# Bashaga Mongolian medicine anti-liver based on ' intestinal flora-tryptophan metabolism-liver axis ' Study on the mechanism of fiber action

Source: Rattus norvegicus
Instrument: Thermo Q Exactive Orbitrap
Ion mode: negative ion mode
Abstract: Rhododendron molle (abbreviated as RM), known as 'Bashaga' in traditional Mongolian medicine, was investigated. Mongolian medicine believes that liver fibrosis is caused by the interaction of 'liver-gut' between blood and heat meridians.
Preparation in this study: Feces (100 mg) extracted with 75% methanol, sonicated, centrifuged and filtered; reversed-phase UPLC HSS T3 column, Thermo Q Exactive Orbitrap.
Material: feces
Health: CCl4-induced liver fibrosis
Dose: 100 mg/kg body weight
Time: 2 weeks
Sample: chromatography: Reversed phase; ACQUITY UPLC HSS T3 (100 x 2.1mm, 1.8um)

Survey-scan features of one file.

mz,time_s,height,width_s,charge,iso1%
289.1404,169,2.6e5,8,-,-
349.1613,169,2.5e5,8,-,-
303.1197,169,2.5e5,15,-,-
237.0071,169,2.3e5,8,-,-
301.1040,169,2.3e5,12,-,-
250.0388,169,2.3e5,13,-,-
202.1189,169,2.3e5,8,-,-
278.0340,169,2.3e5,15,-,-
279.0180,169,2.1e5,13,-,-
313.1406,169,2.1e5,11,-,-
266.0782,169,2.1e5,8,-,-
224.0923,169,2.0e5,8,-,-
234.0979,169,1.9e5,8,-,-
167.0372,169,1.9e5,8,-,-
272.0777,169,1.8e5,13,-,-
217.0171,169,1.7e5,8,-,-
839.2300,169,1.7e5,8,-,-
227.0225,169,1.7e5,8,-,-
294.0291,169,1.7e5,8,-,-
152.0341,169,1.7e5,6,-,-
207.0326,169,1.6e5,8,-,-
954.4031,169,1.6e5,6,-,-
260.0775,169,1.6e5,8,-,-
677.1772,169,1.6e5,8,-,-
170.0449,169,1.5e5,21,-,-
267.0547,169,1.5e5,15,-,-
173.0921,169,1.5e5,8,-,-
195.0325,169,1.4e5,8,-,-
216.0507,169,1.4e5,8,-,-
209.0120,169,1.4e5,14,-,-
390.0343,169,1.3e5,11,-,-
284.1250,169,1.3e5,12,-,-
193.0169,169,1.3e5,21,-,-
308.0444,169,1.3e5,11,-,-
218.0664,169,1.3e5,11,-,-
302.1357,169,1.3e5,12,-,-
269.1254,169,1.3e5,11,-,-
210.0877,169,1.3e5,8,-,-
347.1458,169,1.3e5,8,-,-
239.0228,169,1.3e5,12,-,-
270.1096,169,1.3e5,8,-,-
506.1988,169,1.2e5,8,-,-
781.2236,169,1.2e5,8,-,-
237.0436,169,1.2e5,27,-,-
235.0278,169,1.1e5,13,-,-
319.0965,169,1.1e5,10,-,-
228.0985,169,1.1e5,11,-,-
280.0495,169,1.1e5,8,-,-
305.0810,169,1.1e5,12,-,-
243.0983,169,1.1e5,13,-,-
333.0288,169,1.1e5,23,-,-
249.0074,169,1.1e5,11,-,-
263.0231,169,1.1e5,15,-,-
140.0342,169,1.1e5,12,-,-
287.1247,169,1.0e5,16,-,-
144.0655,169,1.0e5,21,-,-
257.1141,169,1.0e5,17,-,-
300.1200,169,9.9e4,11,-,-
254.0781,169,9.8e4,10,-,-
267.0179,169,9.5e4,8,-,-
246.0616,169,9.5e4,12,-,-
337.0708,169,9.5e4,10,-,-
235.0819,169,9.4e4,13,-,-
360.1409,169,9.3e4,8,-,-
515.1250,169,9.3e4,10,-,-
345.1302,169,9.2e4,13,-,-
266.0338,169,9.2e4,8,-,-
331.1512,169,9.2e4,8,-,-
240.0874,169,8.9e4,17,-,-
321.0758,169,8.7e4,11,-,-
226.1192,169,8.6e4,11,-,-
307.0130,169,8.3e4,15,-,-
358.1618,169,8.2e4,8,-,-
315.1200,169,7.9e4,17,-,-
177.0759,169,7.9e4,8,-,-
276.1088,169,7.9e4,17,-,-
365.0658,169,7.9e4,11,-,-
199.0717,169,7.6e4,13,-,-
336.0757,169,7.5e4,13,-,-
276.0727,169,7.4e4,12,-,-
189.0396,169,7.3e4,11,-,-
348.0394,169,7.2e4,8,-,-
333.1304,169,7.0e4,8,-,-
240.0986,169,6.9e4,21,-,-
233.0663,169,6.7e4,11,-,-
154.0612,169,6.6e4,32,-,-
175.0238,169,6.4e4,8,-,-
265.1193,169,6.3e4,15,-,-
113.0231,169,6.2e4,29,-,-
261.0617,169,6.0e4,17,-,-
244.0282,169,5.9e4,13,-,-
299.1247,169,5.8e4,19,-,-
165.0217,169,5.8e4,8,-,-
302.0881,169,5.8e4,23,-,-
268.0496,169,5.6e4,8,-,-
317.0989,169,5.5e4,8,-,-
314.0995,169,5.1e4,15,-,-
297.1454,169,5.1e4,19,-,-
261.0438,171,5.0e5,8,-,-
273.0729,171,3.8e5,8,-,-
